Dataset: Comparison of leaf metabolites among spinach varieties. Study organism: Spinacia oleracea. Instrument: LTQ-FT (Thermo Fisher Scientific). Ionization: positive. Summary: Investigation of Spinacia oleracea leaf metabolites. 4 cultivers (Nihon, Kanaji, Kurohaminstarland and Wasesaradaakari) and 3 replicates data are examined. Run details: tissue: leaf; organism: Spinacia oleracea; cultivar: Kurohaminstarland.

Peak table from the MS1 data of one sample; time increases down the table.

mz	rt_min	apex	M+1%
359.749	0.15	7.9e3	-
547.935	0.26	1.1e4	-
539.624	0.26	1.0e4	-
378.030	0.32	3.2e4	13
189.019	0.32	5.7e3	-
1080.552	0.35	8.4e3	-
469.354	0.35	6.4e3	-
540.956	0.38	6.8e3	-
378.020	0.38	6.2e3	-
1361.262	0.41	1.2e4	-
215.850	0.41	6.3e3	-
811.453	0.41	5.4e3	-
641.271	0.49	7.0e3	-
1101.626	0.49	3.6e3	-
608.234	0.49	2.9e3	-
308.001	0.52	3.8e4	-
541.616	0.55	6.7e3	-
377.048	0.58	5.4e3	-
541.270	0.64	4.0e3	-
611.299	0.64	2.7e3	-
570.326	0.68	2.9e4	-
309.998	0.68	2.9e4	-
415.198	0.68	1.1e4	-
304.637	0.68	9.4e3	-
117.590	0.68	5.1e3	-
405.467	0.68	2.9e3	-
188.020	0.72	1.7e4	-
810.349	0.72	1.2e4	-
405.460	0.72	9.3e3	-
609.243	0.72	8.1e3	-
579.271	0.72	6.6e3	-
608.267	0.72	6.5e3	-
188.021	0.72	6.2e3	-
1125.685	0.72	4.3e3	-
394.322	0.75	7.3e3	-
548.269	0.75	7.2e3	-
188.020	0.84	1.7e4	-
610.265	0.84	1.2e4	-
378.020	0.84	7.0e3	-
540.956	0.84	6.8e3	-
304.637	0.87	8.3e3	-
1101.635	0.87	4.4e3	-
379.031	0.90	4.1e3	-
235.182	0.95	2.3e4	18
1219.563	0.98	5.0e3	-
810.935	1.05	2.3e4	-
379.045	1.05	5.3e3	-
405.210	1.08	1.4e4	-
377.036	1.19	6.4e3	-
117.590	1.19	6.1e3	-
235.186	1.19	1.8e3	-
189.018	1.22	1.1e4	-
311.001	1.22	7.1e3	-
611.270	1.22	4.6e3	-
1254.537	1.22	4.5e3	-
376.053	1.22	3.6e3	-
551.351	1.28	7.6e3	-
548.268	1.28	7.4e3	-
844.459	1.28	6.5e3	-
235.174	1.28	2.9e3	-
308.001	1.38	4.1e4	-
188.019	1.38	1.9e4	-
304.637	1.38	9.7e3	-
610.211	1.38	8.6e3	-
984.314	1.43	1.3e4	-
541.615	1.43	1.2e4	-
359.749	1.43	9.0e3	-
1125.687	1.43	8.9e3	-
920.494	1.43	5.6e3	-
380.042	1.46	6.4e3	-
754.070	1.46	4.8e3	-
757.061	1.49	5.0e3	-
394.329	1.49	4.8e3	-
611.299	1.49	4.1e3	-
611.217	1.49	2.5e3	-
309.998	1.52	3.1e4	-
547.934	1.52	8.7e3	71
812.920	1.52	7.0e3	-
117.590	1.52	5.3e3	-
405.460	1.58	6.1e3	-
1101.732	1.58	5.5e3	-
812.381	1.61	2.3e3	-
394.310	1.66	6.1e3	-
382.039	1.66	4.7e3	-
810.348	1.69	1.2e4	36
609.243	1.69	9.0e3	-
554.265	1.69	4.4e3	-
378.014	1.69	2.7e3	-
539.606	1.72	5.0e3	-
236.187	1.72	2.6e3	-
308.001	1.76	3.9e4	-
117.590	1.76	7.0e3	-
987.313	1.76	4.7e3	-
810.327	1.76	3.6e3	-
810.936	1.79	3.2e4	-
415.198	1.79	1.9e4	-
189.018	1.79	1.7e4	-
415.449	1.79	1.3e4	-
376.023	1.79	1.0e4	-
540.955	1.79	8.0e3	-
